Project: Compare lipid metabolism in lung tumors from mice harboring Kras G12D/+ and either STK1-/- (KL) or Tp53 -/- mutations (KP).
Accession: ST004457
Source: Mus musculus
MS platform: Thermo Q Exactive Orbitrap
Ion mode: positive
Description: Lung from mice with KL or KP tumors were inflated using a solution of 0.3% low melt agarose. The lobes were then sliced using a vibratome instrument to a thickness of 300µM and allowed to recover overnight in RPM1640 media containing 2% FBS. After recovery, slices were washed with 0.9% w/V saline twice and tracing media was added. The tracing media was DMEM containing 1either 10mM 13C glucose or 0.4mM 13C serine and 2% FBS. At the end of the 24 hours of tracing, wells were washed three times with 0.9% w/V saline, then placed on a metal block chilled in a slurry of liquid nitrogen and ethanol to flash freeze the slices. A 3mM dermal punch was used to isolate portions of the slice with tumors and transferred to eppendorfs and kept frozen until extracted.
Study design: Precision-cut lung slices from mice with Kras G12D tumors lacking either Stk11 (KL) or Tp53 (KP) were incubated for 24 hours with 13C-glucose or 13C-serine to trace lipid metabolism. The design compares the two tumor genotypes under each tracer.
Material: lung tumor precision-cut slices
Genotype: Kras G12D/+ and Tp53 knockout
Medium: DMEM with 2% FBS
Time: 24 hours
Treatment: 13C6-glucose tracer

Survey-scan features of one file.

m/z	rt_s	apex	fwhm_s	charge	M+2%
715.567	695	1.1e8	7	-	-
716.570	695	1.0e8	7	-	-
712.557	695	1.0e8	7	-	-
714.564	695	1.0e8	7	-	-
729.614	695	4.7e7	7	1	86
725.600	695	4.3e7	7	1	105
709.547	695	5.1e8	7	1	23
717.574	695	1.2e8	7	1	96
713.560	695	1.1e8	7	-	-
721.587	695	9.1e7	7	1	64
1415.079	695	7.9e7	5	1	46
728.519	695	1.0e7	8	1	-
1412.069	696	1.1e8	5	1	46
738.506	698	2.4e7	6	1	10
814.559	698	1.2e7	11	1	22
747.563	698	1.0e7	6	1	16
806.569	699	4.0e7	5	1	-
605.550	699	2.8e7	5	1	13
744.553	699	2.3e7	5	1	15
810.582	699	1.9e7	5	-	-
608.560	699	9.0e6	6	1	21
1491.109	699	8.9e6	5	1	49
790.558	700	1.5e8	6	1	13
785.579	700	9.3e7	4	1	11
782.569	700	9.1e7	4	1	15
738.646	700	3.0e7	4	1	11
729.590	700	2.5e7	4	1	10
696.496	700	1.5e7	4	1	8
543.547	700	9.8e6	4	1	-
1438.084	701	2.9e7	6	1	47
525.537	701	1.7e7	4	1	7
740.522	702	9.3e6	5	1	-
743.589	703	4.4e7	8	-	-
749.609	703	2.9e7	8	1	42
741.582	703	3.1e7	8	-	-
737.568	704	6.2e7	8	1	39
745.596	704	5.5e7	8	1	79
744.592	704	4.3e7	8	-	-
742.585	704	3.7e7	8	-	-
754.534	704	1.9e7	8	1	-
1464.099	704	3.1e8	6	1	43
740.579	704	2.7e7	8	-	-
1437.136	704	1.3e7	4	1	40
705.590	705	2.0e8	6	1	11
732.554	706	3.3e9	8	1	12
735.562	706	6.0e8	8	1	-
690.506	708	5.1e7	6	1	9
900.801	708	2.0e7	6	1	-
870.754	708	1.9e7	5	1	19
1538.115	708	5.5e7	4	1	-
819.612	708	1.7e7	4	1	84
817.605	708	1.3e7	4	1	-
717.590	708	1.1e7	4	1	-
816.601	708	9.9e6	4	-	-
815.598	708	9.1e6	4	-	-
806.569	709	8.6e8	4	1	16
809.578	709	2.9e8	4	1	12
1612.131	709	1.7e7	3	1	59
1514.115	710	2.4e7	4	1	-
764.558	710	1.8e7	5	1	9
1588.131	710	2.1e7	4	1	62
1490.115	710	1.7e7	8	1	53
1493.125	710	1.5e7	9	1	-
720.553	711	1.5e8	5	1	11
723.563	711	4.2e7	5	1	13
785.578	711	4.2e8	6	1	12
764.521	711	8.2e7	6	1	14
767.531	711	5.2e7	6	1	11
795.612	711	1.9e7	7	1	88
791.598	711	1.5e7	5	-	-
782.569	712	8.5e8	7	1	15
1567.140	712	3.9e7	5	1	44
793.605	712	1.7e7	6	-	-
794.608	712	1.5e7	6	-	-
792.602	712	1.2e7	6	-	-
790.594	712	9.6e6	7	-	-
1481.125	712	9.3e6	4	1	40
1543.141	712	8.1e7	5	1	41
1564.131	712	3.8e7	5	1	58
1478.109	712	1.0e7	7	1	54
1540.130	713	6.7e7	6	1	53
1519.141	713	8.3e7	5	1	43
1516.131	713	7.1e7	5	1	52
690.543	713	6.8e7	7	1	-
1525.094	713	1.1e7	6	1	-
758.569	714	1.4e9	8	1	14
761.578	714	7.2e8	8	1	12
768.602	714	2.2e7	7	-	-
775.625	714	2.0e7	7	1	35
766.595	714	1.7e7	7	-	-
771.612	714	3.7e7	7	1	86
769.605	714	3.2e7	7	1	-
767.598	714	2.3e7	8	-	-
722.511	715	3.1e7	8	1	10
1498.084	715	1.9e7	5	1	49
1501.094	715	1.8e7	5	1	-
1477.092	715	9.1e6	5	-	-
740.522	716	2.3e8	7	1	12
743.532	716	6.9e7	6	1	10
835.594	716	9.9e6	7	1	-
